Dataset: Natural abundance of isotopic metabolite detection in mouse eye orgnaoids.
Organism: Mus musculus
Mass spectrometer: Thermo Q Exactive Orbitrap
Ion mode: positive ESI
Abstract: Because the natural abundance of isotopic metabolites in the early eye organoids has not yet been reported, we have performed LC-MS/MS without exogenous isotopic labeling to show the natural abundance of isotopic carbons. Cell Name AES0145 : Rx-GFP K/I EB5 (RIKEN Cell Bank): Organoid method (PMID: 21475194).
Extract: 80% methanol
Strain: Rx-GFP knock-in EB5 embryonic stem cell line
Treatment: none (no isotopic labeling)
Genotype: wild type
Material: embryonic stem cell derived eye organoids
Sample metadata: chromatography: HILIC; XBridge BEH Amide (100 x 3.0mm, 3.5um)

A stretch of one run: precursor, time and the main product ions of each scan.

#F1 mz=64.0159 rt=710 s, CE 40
{53.616  95, 54.835  73, 57.463  100}

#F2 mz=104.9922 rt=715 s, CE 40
{84.482  100, 87.032  90}

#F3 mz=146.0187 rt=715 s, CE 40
{57.034  12, 57.076  12, 72.081  20, 104.992  100}

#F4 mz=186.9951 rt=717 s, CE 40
{67.671  4, 104.992  100, 106.629  5, 169.674  4}

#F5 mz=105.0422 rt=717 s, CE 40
{68.110  87, 78.577  88, 79.893  95, 80.643  90, 86.726  97, 95.174  100, 95.479  92, 96.724  84}

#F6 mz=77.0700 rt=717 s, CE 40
{59.060  100, 60.044  80, 62.584  3, 77.070  85}

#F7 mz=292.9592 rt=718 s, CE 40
{128.953  100}

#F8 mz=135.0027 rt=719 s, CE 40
{54.605  35, 58.568  38, 61.465  41, 64.228  38, 68.226  44, 75.644  44, 135.003  100}

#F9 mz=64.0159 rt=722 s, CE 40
{50.694  92, 53.466  100}

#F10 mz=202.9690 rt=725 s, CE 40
{74.878  14, 112.112  100, 129.139  44, 162.050  18}

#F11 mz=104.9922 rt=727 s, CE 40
{50.787  80, 56.225  87, 61.982  83, 63.458  99, 69.533  98, 76.958  94, 81.988  84, 91.190  100}

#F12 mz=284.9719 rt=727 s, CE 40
{63.600  10, 69.365  11, 80.310  12, 97.253  12, 104.992  55, 106.385  15, 117.469  13, 120.966  100, 165.813  13}

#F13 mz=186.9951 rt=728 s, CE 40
{51.339  3, 57.995  3, 104.992  100, 182.806  4}

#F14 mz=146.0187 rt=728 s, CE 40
{67.940  9, 72.081  34, 104.992  100}

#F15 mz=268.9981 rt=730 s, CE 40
{104.992  100}

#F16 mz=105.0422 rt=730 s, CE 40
{51.387  83, 61.311  93, 63.591  88, 73.756  82, 94.764  100}

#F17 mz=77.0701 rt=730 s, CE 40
{59.060  100, 60.044  76, 77.070  91}

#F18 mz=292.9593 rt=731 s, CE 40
{128.953  100}

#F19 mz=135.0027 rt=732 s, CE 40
{50.789  62, 50.972  59, 53.720  74, 57.500  63, 58.758  72, 59.625  66, 63.369  73, 79.615  70, 88.298  70, 93.775  77, 128.945  78, 135.003  100}

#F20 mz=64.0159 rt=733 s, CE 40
{52.744  100}

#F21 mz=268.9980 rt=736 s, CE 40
{104.992  100, 105.996  48}

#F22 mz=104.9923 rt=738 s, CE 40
{58.244  74, 59.108  79, 71.512  76, 91.824  100}

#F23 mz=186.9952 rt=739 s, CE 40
{72.879  3, 104.992  100, 148.085  4, 164.833  4}

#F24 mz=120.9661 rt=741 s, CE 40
{51.826  70, 98.087  80, 105.356  100, 116.245  82}

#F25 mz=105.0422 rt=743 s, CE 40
{50.944  88, 61.361  93, 101.350  100}

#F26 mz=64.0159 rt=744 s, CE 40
{59.453  100}

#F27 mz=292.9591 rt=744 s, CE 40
{128.953  100}

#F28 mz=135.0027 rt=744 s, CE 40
{51.665  31, 59.533  32, 127.378  51, 135.003  100}

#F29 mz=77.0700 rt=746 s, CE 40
{59.060  100, 60.044  73, 77.070  93}

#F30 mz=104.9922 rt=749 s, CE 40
{51.195  65, 51.680  71, 57.536  70, 59.939  77, 66.137  81, 67.570  76, 93.184  100, 99.174  89}
